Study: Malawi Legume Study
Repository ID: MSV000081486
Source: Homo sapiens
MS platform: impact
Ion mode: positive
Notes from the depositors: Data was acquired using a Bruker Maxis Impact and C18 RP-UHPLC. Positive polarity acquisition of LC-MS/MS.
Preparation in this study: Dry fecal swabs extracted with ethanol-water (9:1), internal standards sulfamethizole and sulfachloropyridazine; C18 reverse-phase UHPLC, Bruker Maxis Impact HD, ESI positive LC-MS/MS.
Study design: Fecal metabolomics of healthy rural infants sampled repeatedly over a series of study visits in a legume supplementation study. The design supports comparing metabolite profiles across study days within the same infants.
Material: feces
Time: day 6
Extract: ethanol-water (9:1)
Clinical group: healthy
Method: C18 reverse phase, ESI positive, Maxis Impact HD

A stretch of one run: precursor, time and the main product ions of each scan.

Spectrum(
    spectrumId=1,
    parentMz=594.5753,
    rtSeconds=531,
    peak_list=[(90.9759,11.70),(186.1252,18.10),(235.9573,9.47),(236.2349,30.64),(258.8866,11.70),(264.2691,96.68),(282.2719,15.04),(310.3101,19.23),(311.3123,10.03),(341.7612,8.91),(346.7841,12.82),(525.4196,8.91),(576.5804,36.50),(577.5883,15.88),(590.0812,9.19),(590.7253,16.71),(591.0695,100.00),(591.4054,40.94)]
)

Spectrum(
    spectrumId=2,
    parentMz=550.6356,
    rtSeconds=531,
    peak_list=[(133.0885,1.50),(184.8836,2.51),(279.1135,1.75),(296.3393,1.75),(298.3469,7.65),(299.3364,1.88),(301.1553,2.63),(347.7780,1.50),(360.2057,1.88),(383.7422,1.75),(413.2003,2.63),(413.2545,2.01),(482.2845,1.57),(512.0794,1.69),(547.3362,1.63),(548.4473,2.19),(548.6108,1.63),(550.6277,100.00)]
)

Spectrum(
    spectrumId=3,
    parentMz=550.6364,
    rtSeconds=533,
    peak_list=[(158.9683,1.44),(166.0889,1.33),(184.8896,1.54),(185.0079,1.33),(188.9063,1.33),(228.9473,1.70),(233.0365,1.44),(269.2555,1.33),(298.3435,5.91),(299.3472,2.93),(353.1488,1.60),(357.0478,1.38),(385.1129,1.97),(409.0587,1.91),(413.7416,1.49),(451.1034,1.54),(530.5045,1.70),(550.6286,100.00)]
)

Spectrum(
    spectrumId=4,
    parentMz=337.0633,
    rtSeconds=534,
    peak_list=[(114.0892,83.80),(151.0972,75.68),(169.0337,67.55),(170.0108,97.29),(177.0848,54.06),(184.8962,100.00),(207.0548,83.80),(279.1916,43.25),(289.1662,54.06),(302.8008,59.48),(305.1404,70.26),(319.2499,70.26),(335.1833,56.77)]
)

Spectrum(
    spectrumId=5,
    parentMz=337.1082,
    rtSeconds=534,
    peak_list=[(93.0621,3.10),(119.0752,4.23),(125.8693,5.22),(134.0986,4.65),(169.0303,4.23),(203.8827,2.40),(204.0601,3.10),(243.0339,2.54),(256.1086,4.09),(277.1326,2.96),(311.7819,2.96),(320.2427,2.40),(335.0985,2.54),(337.1048,100.00)]
)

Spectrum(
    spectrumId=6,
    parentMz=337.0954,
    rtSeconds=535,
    peak_list=[(83.0801,75.56),(128.1052,44.46),(152.0083,77.80),(160.9942,55.56),(178.1233,55.56),(184.8927,100.00),(236.0985,44.46),(335.1117,42.24),(335.1698,62.24),(335.2097,55.56)]
)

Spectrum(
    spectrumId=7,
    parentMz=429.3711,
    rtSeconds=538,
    peak_list=[(81.0693,9.23),(85.0325,10.19),(90.9765,39.50),(108.9873,8.92),(149.0907,14.65),(158.9631,11.46),(164.1022,8.60),(165.0899,48.73),(173.1333,9.23),(226.9452,17.83),(241.1889,10.19),(343.0136,10.19),(360.9517,9.55),(401.3444,8.92),(409.3644,10.51),(410.3035,8.28),(427.3049,46.17),(429.3669,100.00)]
)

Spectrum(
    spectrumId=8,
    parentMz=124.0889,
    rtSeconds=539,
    peak_list=[(83.0596,1.94),(124.0871,100.00)]
)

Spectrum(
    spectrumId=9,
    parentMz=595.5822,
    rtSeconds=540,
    peak_list=[(81.0312,5.72),(90.9769,6.60),(108.0848,7.75),(117.0926,6.25),(224.2380,6.43),(236.2373,55.57),(237.2389,12.59),(253.2699,7.75),(254.2532,11.27),(255.2516,7.13),(264.2681,81.25),(265.2732,17.52),(282.2801,15.41),(284.8127,7.75),(558.5620,12.67),(576.5691,100.00),(577.5790,30.54),(578.5734,10.83)]
)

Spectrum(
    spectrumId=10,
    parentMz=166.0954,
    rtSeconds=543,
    peak_list=[(80.9520,4.35),(83.0597,5.84),(96.0637,2.17),(102.9683,2.31),(124.0526,2.99),(124.0871,76.76),(125.0743,10.33),(148.0900,10.33),(149.0785,5.84),(166.0973,100.00)]
)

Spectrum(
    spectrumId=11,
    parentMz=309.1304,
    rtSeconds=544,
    peak_list=[(126.0285,6.88),(138.9066,6.56),(158.9684,6.56),(169.0462,9.51),(230.9519,5.57),(270.2844,13.11),(281.8991,6.56),(292.2245,7.21),(309.1324,100.00)]
)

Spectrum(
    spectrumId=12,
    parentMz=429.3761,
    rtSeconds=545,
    peak_list=[(85.1012,6.65),(90.9759,55.91),(111.0831,7.48),(163.0789,6.45),(163.1093,6.24),(164.1164,7.69),(165.0909,30.76),(169.0350,13.10),(179.1015,6.03),(190.9022,12.27),(216.9217,6.45),(226.9496,45.95),(244.8477,7.48),(260.1118,7.28),(362.9939,6.24),(427.2618,8.73),(427.3051,42.41),(429.3717,100.00)]
)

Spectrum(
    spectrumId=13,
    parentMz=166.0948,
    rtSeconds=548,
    peak_list=[(81.0458,4.29),(85.0452,3.99),(105.9934,3.11),(107.0585,3.40),(124.0865,100.00),(125.0724,12.87),(126.0157,3.55),(126.1095,3.85),(137.0712,4.44),(138.1289,2.81),(148.0868,11.39),(166.0978,98.54)]
)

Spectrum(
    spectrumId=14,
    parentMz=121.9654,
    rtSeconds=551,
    peak_list=[(107.0723,9.50),(116.9798,17.50),(121.9672,100.00)]
)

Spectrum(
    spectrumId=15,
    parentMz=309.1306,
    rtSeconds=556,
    peak_list=[(111.0068,8.31),(114.0885,6.88),(119.0907,5.44),(126.9752,5.44),(140.8828,6.02),(140.9696,8.88),(158.9494,5.44),(161.0196,11.46),(163.1468,6.30),(169.0343,18.05),(170.0323,6.30),(172.9707,6.88),(183.0618,7.17),(202.9113,5.44),(239.0500,6.59),(252.8773,6.02),(277.2294,5.44),(309.1301,100.00)]
)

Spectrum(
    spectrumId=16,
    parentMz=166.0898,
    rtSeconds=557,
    peak_list=[(79.0546,2.73),(93.0404,3.05),(120.0552,3.37),(124.0479,4.17),(124.0860,100.00),(125.0785,17.82),(148.0899,2.57)]
)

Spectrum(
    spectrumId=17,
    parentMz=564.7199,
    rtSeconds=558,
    peak_list=[(90.9780,39.62),(158.9644,28.20),(178.1412,10.37),(184.8865,14.10),(190.9055,10.64),(226.9517,100.00),(282.2811,36.18),(283.2750,9.84),(299.3049,11.17),(310.3118,63.57),(327.3285,25.00),(339.0053,11.97),(352.8106,10.91),(561.3184,19.15),(561.3559,19.41),(561.4850,13.56),(562.4474,13.83),(564.7194,43.09)]
)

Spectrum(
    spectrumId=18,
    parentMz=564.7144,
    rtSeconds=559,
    peak_list=[(90.9780,53.22),(158.9638,26.95),(177.1192,15.91),(190.9087,18.18),(226.9503,100.00),(281.2934,33.11),(282.2795,56.15),(283.2828,26.29),(299.3077,18.84),(300.3081,15.91),(310.3117,24.67),(311.3216,25.98),(327.3329,20.46),(561.3356,26.29),(561.4010,15.91),(562.3278,24.67),(562.4924,16.88),(564.7107,44.48)]
)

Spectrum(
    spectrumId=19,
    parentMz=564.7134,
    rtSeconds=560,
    peak_list=[(90.9754,22.42),(158.9646,29.05),(168.0437,11.44),(184.8924,11.21),(226.9512,63.13),(281.2975,15.78),(282.2797,37.30),(310.3134,35.23),(327.3251,18.76),(352.8034,18.53),(515.3329,18.53),(544.5036,14.65),(561.3282,13.96),(561.4017,18.53),(561.4791,26.10),(562.3425,14.42),(562.5013,19.23),(564.7193,100.00)]
)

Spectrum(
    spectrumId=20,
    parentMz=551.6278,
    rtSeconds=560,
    peak_list=[(87.0458,7.24),(158.9657,6.54),(172.9991,3.17),(184.8910,2.78),(216.9234,7.63),(287.0952,3.67),(296.3363,5.35),(298.3495,19.42),(299.3488,8.62),(394.7372,2.78),(488.7772,2.78),(494.5063,3.17),(503.2593,2.97),(507.4239,3.47),(510.9569,4.36),(549.5986,2.78),(549.6328,2.68),(551.6332,100.00)]
)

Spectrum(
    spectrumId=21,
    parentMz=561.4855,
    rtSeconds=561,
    peak_list=[(90.9778,24.84),(158.9601,21.97),(169.0305,13.06),(226.9531,42.99),(233.9280,16.56),(242.8447,13.38),(264.2693,20.07),(265.2706,19.10),(282.2807,27.39),(363.6868,12.74),(526.5003,14.97),(537.3940,13.06),(544.4291,13.06),(544.5081,37.26),(545.5299,21.02),(559.3776,90.77),(559.5208,100.00),(561.4921,77.39)]
)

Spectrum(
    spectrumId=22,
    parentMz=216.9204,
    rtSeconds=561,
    peak_list=[(80.9497,100.00),(90.9681,38.41),(148.0070,11.59),(148.9215,13.04),(149.0735,14.49),(158.9616,18.11),(160.0793,18.11),(175.1008,15.95),(177.1029,22.46),(203.1214,13.77)]
)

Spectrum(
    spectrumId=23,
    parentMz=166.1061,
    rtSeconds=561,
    peak_list=[(83.0591,9.17),(84.0441,13.64),(107.0593,6.82),(121.9693,6.59),(124.0859,100.00),(125.0848,11.06),(147.9530,4.70),(148.0854,20.00),(149.0900,10.12),(150.0402,4.70)]
)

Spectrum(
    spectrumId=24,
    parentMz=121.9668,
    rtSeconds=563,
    peak_list=[(93.0580,9.49),(121.9664,100.00)]
)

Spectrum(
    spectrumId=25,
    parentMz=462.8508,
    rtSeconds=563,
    peak_list=[(90.9775,56.88),(105.0031,9.48),(133.0925,7.19),(136.0082,7.84),(158.9641,74.17),(184.8909,14.38),(191.0114,7.19),(223.9638,10.78),(226.9523,100.00),(258.9625,10.46),(328.1202,7.84),(342.1801,7.84),(407.2003,12.09),(417.3743,8.50),(418.9821,9.48),(460.3190,8.17),(461.2574,10.13),(461.3250,8.50)]
)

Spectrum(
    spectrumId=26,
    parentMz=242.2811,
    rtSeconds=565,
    peak_list=[(86.1072,6.64),(90.9759,5.19),(140.0522,9.55),(159.0907,4.36),(162.1051,5.40),(175.0338,5.19),(178.1243,4.15),(183.1734,4.57),(184.8863,10.79),(195.9693,5.19),(197.0846,4.15),(238.8956,4.36),(242.2840,100.00)]
)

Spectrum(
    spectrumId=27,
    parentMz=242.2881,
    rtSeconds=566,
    peak_list=[(86.1019,8.44),(90.9759,5.21),(107.9671,5.46),(133.0763,5.71),(141.1247,5.95),(152.9581,5.46),(158.9670,6.45),(160.0957,6.20),(173.1039,6.45),(184.8925,5.95),(185.8931,6.70),(227.1859,6.45),(233.8882,5.71),(242.2871,100.00)]
)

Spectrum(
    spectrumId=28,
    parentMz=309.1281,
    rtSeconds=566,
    peak_list=[(82.9400,6.70),(83.0885,7.82),(100.1038,13.40),(107.9660,6.15),(150.1062,6.70),(168.0442,11.45),(169.0328,14.25),(171.0344,6.98),(184.8909,13.40),(195.9680,5.03),(240.9558,12.01),(242.8424,5.03),(243.0231,6.98),(307.1470,10.89),(307.1867,5.87),(309.1324,100.00)]
)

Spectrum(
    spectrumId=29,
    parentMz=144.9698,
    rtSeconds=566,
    peak_list=[(121.9665,100.00),(122.9648,2.33),(123.9662,6.88),(131.9603,12.35)]
)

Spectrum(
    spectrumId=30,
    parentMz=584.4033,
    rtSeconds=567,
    peak_list=[(80.9479,20.42),(132.9877,15.19),(190.0179,14.66),(206.1410,18.85),(215.0182,18.32),(235.9610,17.80),(239.0876,14.66),(266.1089,14.66),(317.8579,14.14),(373.9614,13.61),(421.2586,15.19),(427.9620,17.27),(446.8729,14.66),(570.2984,20.95),(581.2515,34.03),(582.3625,100.00),(582.4410,15.71),(582.8533,19.37)]
)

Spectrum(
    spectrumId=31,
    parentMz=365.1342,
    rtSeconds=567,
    peak_list=[(90.9763,24.58),(94.0637,8.01),(137.0561,6.35),(150.9999,8.01),(158.9678,6.63),(169.0297,6.35),(184.8664,7.73),(184.8921,8.84),(196.8610,6.35),(207.0953,6.08),(222.0853,8.56),(226.9548,19.34),(229.8887,9.67),(253.9304,7.18),(267.1441,8.56),(295.0245,9.94),(318.8692,6.90),(365.1394,100.00)]
)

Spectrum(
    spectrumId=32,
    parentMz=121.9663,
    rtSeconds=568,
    peak_list=[(107.0121,15.54),(110.9365,12.62),(121.9637,100.00)]
)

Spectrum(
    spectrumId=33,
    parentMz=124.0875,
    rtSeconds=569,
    peak_list=[(83.0626,1.23),(124.0872,100.00)]
)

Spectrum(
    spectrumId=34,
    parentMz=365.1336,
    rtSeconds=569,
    peak_list=[(90.9755,6.28),(158.9635,13.67),(159.9656,4.26),(207.0959,5.83),(222.1141,4.93),(222.9665,7.62),(226.8840,5.16),(226.9512,7.18),(247.1250,4.03),(295.1799,4.48),(296.9822,4.03),(299.0922,5.61),(305.2227,9.42),(347.1755,4.71),(363.1408,10.09),(363.2342,10.54),(363.2903,5.61),(365.1381,100.00)]
)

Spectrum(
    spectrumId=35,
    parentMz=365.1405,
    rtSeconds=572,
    peak_list=[(90.9767,32.10),(98.1245,7.89),(158.9632,9.30),(162.9953,5.63),(170.0279,6.76),(184.8919,5.63),(226.9567,18.31),(237.1083,5.63),(241.0485,5.91),(263.0860,5.63),(291.1598,6.76),(294.9549,6.48),(323.1606,7.60),(349.2047,6.48),(362.9950,5.91),(363.1744,9.86),(363.2229,9.58),(365.1373,100.00)]
)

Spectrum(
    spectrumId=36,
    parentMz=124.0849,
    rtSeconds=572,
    peak_list=[(83.0611,4.80),(122.0951,0.54),(124.0875,100.00)]
)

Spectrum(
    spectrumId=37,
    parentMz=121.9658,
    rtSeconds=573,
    peak_list=[(77.9138,11.72),(83.0614,10.00),(121.9662,100.00)]
)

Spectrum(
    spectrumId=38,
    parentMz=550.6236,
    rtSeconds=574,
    peak_list=[(95.0502,0.97),(189.0494,1.17),(189.9815,1.13),(209.0819,1.09),(216.9191,4.92),(227.9473,1.05),(243.9421,1.57),(274.9886,1.01),(298.3083,1.21),(298.3472,11.85),(299.3473,1.98),(413.3412,1.05),(423.0927,1.37),(482.9883,1.01),(494.1610,1.13),(496.3542,1.33),(547.3586,2.46),(550.6270,100.00)]
)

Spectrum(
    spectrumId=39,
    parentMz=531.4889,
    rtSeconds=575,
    peak_list=[(90.9791,6.09),(131.0459,1.64),(135.0070,1.77),(149.0672,1.83),(158.9651,7.31),(163.0367,1.52),(199.9923,1.58),(222.0303,1.58),(226.9493,17.96),(230.9559,1.46),(234.0218,1.46),(304.0381,2.74),(317.8876,1.58),(325.0067,1.46),(455.9945,1.58),(488.9666,1.70),(529.3204,1.46),(531.4869,100.00)]
)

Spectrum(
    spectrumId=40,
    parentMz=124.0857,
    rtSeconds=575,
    peak_list=[(83.0595,1.68),(107.0596,0.53),(124.0875,100.00)]
)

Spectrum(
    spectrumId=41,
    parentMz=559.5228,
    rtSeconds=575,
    peak_list=[(90.9769,16.87),(158.9646,40.31),(170.0267,12.82),(195.9739,10.63),(213.0968,9.06),(221.0111,9.06),(226.9547,37.82),(231.1154,7.50),(298.9642,6.87),(313.1960,9.06),(324.1619,6.87),(352.8053,6.87),(365.9382,8.12),(421.7689,6.87),(500.9522,7.50),(513.3340,7.81),(557.3097,7.81),(559.5226,100.00)]
)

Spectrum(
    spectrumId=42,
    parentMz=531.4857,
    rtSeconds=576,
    peak_list=[(90.9775,6.13),(91.9815,0.77),(148.0074,0.86),(158.9664,2.84),(175.9527,0.86),(190.0218,0.89),(216.9254,1.45),(226.9509,16.94),(263.9612,1.18),(294.9422,1.16),(320.8605,0.80),(362.9014,0.80),(396.8779,1.07),(417.2346,0.92),(528.2496,0.92),(529.3754,1.39),(529.4445,1.27),(531.4868,100.00)]
)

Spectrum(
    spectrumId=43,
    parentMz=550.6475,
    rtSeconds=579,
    peak_list=[(80.9488,29.40),(82.9446,14.21),(89.0592,12.74),(101.0739,12.74),(133.0995,14.70),(158.9651,22.06),(195.1271,17.15),(216.9357,13.72),(218.9218,27.45),(226.9531,18.13),(242.9335,16.66),(279.8021,15.68),(298.3498,100.00),(326.8716,18.13),(461.2172,17.15),(481.2739,14.70),(530.3438,13.23),(548.6252,18.13)]
)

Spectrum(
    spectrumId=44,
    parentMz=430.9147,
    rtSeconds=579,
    peak_list=[(90.9760,8.20),(138.1006,5.47),(152.0051,5.01),(158.9612,16.17),(165.0955,6.15),(184.8919,8.43),(226.9506,100.00),(276.0247,5.01),(294.9834,5.69),(300.9934,5.69),(304.2302,5.92),(327.1100,5.01),(350.9789,7.29),(382.9721,5.01),(416.2991,5.24),(428.3674,5.01),(429.0057,6.15),(429.2822,22.09)]
)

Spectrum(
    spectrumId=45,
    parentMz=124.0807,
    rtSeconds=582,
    peak_list=[(82.0648,58.75),(83.0625,100.00),(84.0777,38.76),(107.0616,57.49)]
)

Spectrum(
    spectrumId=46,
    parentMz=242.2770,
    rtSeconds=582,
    peak_list=[(85.1031,100.00),(104.0130,26.19),(107.9663,34.53),(133.9732,48.81),(179.9791,32.15),(195.9679,25.00),(213.9879,25.00),(215.2482,33.34)]
)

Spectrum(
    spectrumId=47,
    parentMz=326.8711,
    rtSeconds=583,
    peak_list=[(90.9763,100.00),(91.9816,5.71),(102.0711,5.21),(108.9787,3.87),(122.0801,4.37),(158.9646,69.58),(159.9743,4.03),(162.9041,4.37),(180.0440,3.70),(190.0221,4.37),(191.0121,4.54),(238.8840,3.87),(253.1288,4.37),(261.8876,6.22),(279.9149,6.05),(280.0190,4.03),(325.1685,6.38),(325.3347,4.20)]
)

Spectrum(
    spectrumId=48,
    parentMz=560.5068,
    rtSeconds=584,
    peak_list=[(80.9475,14.57),(90.9795,12.20),(156.0150,12.99),(158.9635,48.82),(200.9568,14.57),(216.9158,11.42),(226.9502,42.14),(326.8882,12.60),(378.9646,11.81),(480.9192,12.60),(491.0075,12.60),(514.2523,12.60),(515.3237,12.20),(528.6099,13.39),(553.3936,11.81),(558.3778,20.07),(558.5074,12.60),(560.5112,100.00)]
)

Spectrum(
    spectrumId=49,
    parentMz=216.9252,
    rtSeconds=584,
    peak_list=[(80.9491,100.00),(82.9441,21.84),(87.9761,13.80),(90.9763,35.06),(120.0642,9.20),(147.0939,14.95),(175.0625,11.49),(175.0871,13.22),(176.1155,9.77),(215.0890,19.54),(215.1152,9.20)]
)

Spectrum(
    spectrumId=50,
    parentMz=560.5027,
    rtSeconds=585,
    peak_list=[(90.9775,10.64),(100.0868,5.79),(151.0134,5.01),(158.9496,4.07),(185.1524,4.07),(190.0046,5.63),(221.0285,6.26),(226.9486,30.98),(256.9610,9.08),(326.8752,11.27),(326.9656,5.95),(394.9727,4.07),(471.0297,4.07),(500.3905,4.85),(558.3750,5.16),(558.5175,5.48),(558.9551,4.23),(560.5110,100.00)]
)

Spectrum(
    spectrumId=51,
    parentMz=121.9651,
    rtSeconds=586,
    peak_list=[(100.9482,9.38),(121.9673,100.00)]
)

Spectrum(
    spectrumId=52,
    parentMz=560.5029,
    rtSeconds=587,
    peak_list=[(90.9785,5.81),(140.0691,1.82),(152.0081,1.69),(158.9660,4.46),(207.0101,1.96),(216.9239,2.91),(226.9493,5.34),(242.9382,2.03),(264.2422,1.69),(282.2823,3.11),(310.3069,2.91),(324.8868,1.89),(405.4886,1.76),(443.7521,2.37),(491.2091,3.18),(522.6326,2.30),(546.5111,2.30),(560.5012,100.00)]
)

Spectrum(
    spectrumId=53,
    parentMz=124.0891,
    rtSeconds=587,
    peak_list=[(83.0432,0.55),(83.0607,2.42),(124.0868,100.00)]
)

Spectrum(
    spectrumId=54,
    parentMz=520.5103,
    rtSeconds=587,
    peak_list=[(74.9924,33.06),(80.9489,22.03),(158.9607,41.53),(162.0838,23.73),(211.0941,27.12),(216.9251,26.27),(226.9508,44.07),(253.2741,22.88),(262.2265,23.73),(264.2261,22.88),(264.2728,100.00),(265.2657,42.38),(277.9853,25.42),(298.3542,32.20),(453.0965,22.88),(506.5277,23.73),(517.3552,58.50),(520.5064,80.52)]
)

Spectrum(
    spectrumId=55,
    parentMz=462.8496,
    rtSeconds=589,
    peak_list=[(90.9785,43.33),(120.9885,6.76),(149.0594,5.07),(158.9637,28.32),(187.0261,6.19),(195.9715,14.26),(226.9132,5.07),(226.9506,100.00),(234.9838,5.82),(240.9880,5.07),(253.1447,5.44),(263.0170,6.00),(265.1806,6.19),(268.9397,5.25),(341.2975,6.38),(368.9508,9.38),(414.9815,5.82),(461.2611,6.76)]
)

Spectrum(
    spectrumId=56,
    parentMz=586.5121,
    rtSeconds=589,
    peak_list=[(158.9659,50.68),(216.9211,57.52),(226.9196,50.68),(226.9518,86.28),(269.2596,42.46),(313.0063,63.04),(417.2113,46.58),(420.8135,45.21),(420.8729,41.09),(422.9567,41.09),(451.9855,49.32),(519.2734,57.52),(553.8497,45.21),(582.8724,47.95),(583.1295,50.68),(583.3751,72.61),(583.4022,75.34),(586.5209,100.00)]
)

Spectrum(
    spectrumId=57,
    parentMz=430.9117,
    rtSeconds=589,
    peak_list=[(87.9758,5.60),(90.9771,35.01),(91.9768,5.00),(158.9645,26.00),(160.1041,6.80),(192.9053,6.00),(226.9077,7.00),(226.9509,100.00),(227.9434,6.40),(259.0119,6.00),(293.1428,8.00),(320.8643,10.20),(362.9262,5.00),(375.2098,5.60),(428.2377,5.40),(428.3417,7.00),(429.2417,7.40),(429.2810,14.79)]
)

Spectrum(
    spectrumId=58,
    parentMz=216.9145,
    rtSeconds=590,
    peak_list=[(80.9490,100.00),(82.9441,11.19),(90.9780,43.38),(135.0565,7.00),(146.0602,13.29),(177.1161,6.65),(178.0963,9.10)]
)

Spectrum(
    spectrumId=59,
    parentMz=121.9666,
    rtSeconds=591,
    peak_list=[(120.9673,4.72),(121.0855,5.32),(121.9659,100.00),(122.0629,9.06),(122.0964,46.85)]
)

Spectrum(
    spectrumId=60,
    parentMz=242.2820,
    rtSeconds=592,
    peak_list=[(90.9813,3.04),(100.1195,1.96),(107.9675,10.99),(108.9882,2.36),(135.0474,2.55),(158.9802,4.51),(162.1091,1.96),(173.9829,2.65),(175.9497,1.77),(206.0618,1.57),(212.1085,2.75),(213.9764,2.36),(236.9964,2.26),(242.2849,100.00)]
)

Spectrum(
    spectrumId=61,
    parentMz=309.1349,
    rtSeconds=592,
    peak_list=[(80.9465,68.30),(83.0233,39.99),(90.9747,50.00),(135.1178,41.67),(158.9623,28.34),(174.9390,33.33),(213.9866,43.32),(221.1124,58.31),(226.9446,45.00),(240.9677,28.34),(263.9520,34.99),(266.9810,33.33),(307.1568,100.00),(307.1961,26.66)]
)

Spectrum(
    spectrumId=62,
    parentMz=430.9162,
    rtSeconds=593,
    peak_list=[(90.9772,28.52),(158.9638,36.72),(174.0793,4.28),(184.8892,4.64),(216.9138,9.27),(226.9104,4.81),(226.9514,100.00),(273.0055,6.06),(295.9023,9.63),(307.1111,4.28),(322.8708,4.46),(354.1689,5.17),(360.9647,4.28),(361.1945,4.46),(362.9384,4.81),(411.4738,5.35),(428.2389,5.17),(429.2782,6.95)]
)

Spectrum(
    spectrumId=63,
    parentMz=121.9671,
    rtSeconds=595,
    peak_list=[(107.0767,3.71),(121.9662,100.00)]
)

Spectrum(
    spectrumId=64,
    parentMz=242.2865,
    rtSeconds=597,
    peak_list=[(85.0986,9.05),(90.9563,3.58),(107.9581,12.00),(172.9785,3.37),(175.9522,4.00),(184.9818,4.21),(195.9778,9.69),(223.2065,5.05),(242.2842,100.00)]
)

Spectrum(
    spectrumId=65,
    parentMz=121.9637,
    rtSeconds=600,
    peak_list=[(120.9882,8.29),(121.9656,100.00),(122.0747,15.20),(122.0934,34.25)]
)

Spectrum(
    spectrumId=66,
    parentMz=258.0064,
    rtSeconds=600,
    peak_list=[(87.9812,7.50),(90.9770,100.00),(104.0073,9.14),(105.0113,4.75),(108.0900,4.57),(120.9858,16.09),(137.0631,7.13),(146.9081,4.93),(148.0468,4.39),(188.9733,3.29),(190.0209,12.61),(190.9000,8.41),(190.9818,5.67),(191.0165,3.29),(215.0501,3.66),(228.1774,3.11),(256.2416,3.47)]
)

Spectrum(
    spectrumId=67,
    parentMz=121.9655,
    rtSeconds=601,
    peak_list=[(107.0689,7.86),(116.9791,12.26),(121.9664,100.00)]
)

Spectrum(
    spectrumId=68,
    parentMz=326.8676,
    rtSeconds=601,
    peak_list=[(90.9780,100.00),(91.0129,6.88),(132.9802,8.82),(145.0815,6.45),(148.0117,6.45),(158.9636,68.41),(159.9648,5.59),(189.0162,5.59),(190.9021,7.74),(208.9152,5.38),(208.9754,5.81),(212.8763,6.24),(227.1389,5.16),(233.9025,12.26),(261.8929,8.17),(278.9914,5.81),(286.1362,6.45),(325.1599,18.71)]
)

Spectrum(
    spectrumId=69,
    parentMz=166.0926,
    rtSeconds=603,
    peak_list=[(83.0615,5.90),(84.0496,5.04),(85.0476,2.45),(120.0725,5.18),(123.0876,3.74),(124.0600,3.17),(124.0870,100.00),(125.0782,3.88),(148.0711,2.88)]
)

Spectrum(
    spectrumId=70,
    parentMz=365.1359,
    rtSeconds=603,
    peak_list=[(90.9755,38.31),(137.0521,6.38),(158.9649,53.17),(159.9630,4.97),(170.0157,5.20),(226.9521,62.40),(228.9528,6.85),(229.0038,5.67),(241.0739,6.15),(253.9320,5.44),(295.1527,4.97),(299.1349,10.40),(300.1470,5.20),(305.2325,5.20),(307.1443,5.67),(307.2079,6.62),(363.2188,6.15),(365.1364,100.00)]
)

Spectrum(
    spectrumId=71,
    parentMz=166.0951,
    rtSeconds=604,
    peak_list=[(80.9503,2.98),(81.0501,2.55),(82.0672,2.23),(84.0462,4.90),(107.0879,2.77),(119.9669,2.34),(124.0881,67.24),(125.0617,3.51),(125.0849,6.49),(126.0544,2.23),(132.0699,1.70),(148.0859,3.94),(166.0989,100.00)]
)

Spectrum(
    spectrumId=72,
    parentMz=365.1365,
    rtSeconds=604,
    peak_list=[(90.9766,100.00),(91.9831,6.92),(137.0606,7.55),(137.0911,7.55),(151.1027,7.23),(158.9648,61.33),(159.9638,9.12),(185.8899,8.81),(191.0164,6.92),(212.1690,7.55),(226.9530,96.88),(227.9593,7.86),(295.0173,9.12),(302.9635,9.44),(325.1386,7.23),(346.1209,12.57),(363.1462,11.32),(365.1354,68.55)]
)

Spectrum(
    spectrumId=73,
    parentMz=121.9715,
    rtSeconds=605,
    peak_list=[(81.0530,60.02),(83.0601,100.00)]
)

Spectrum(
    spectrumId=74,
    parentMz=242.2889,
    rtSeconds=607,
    peak_list=[(85.1010,30.73),(90.9767,27.11),(91.9782,13.85),(107.9676,100.00),(122.0212,16.87),(158.9667,22.29),(175.9586,12.65),(185.0467,25.31),(195.9724,10.84),(213.9745,25.31),(224.0544,16.26),(226.0113,15.66)]
)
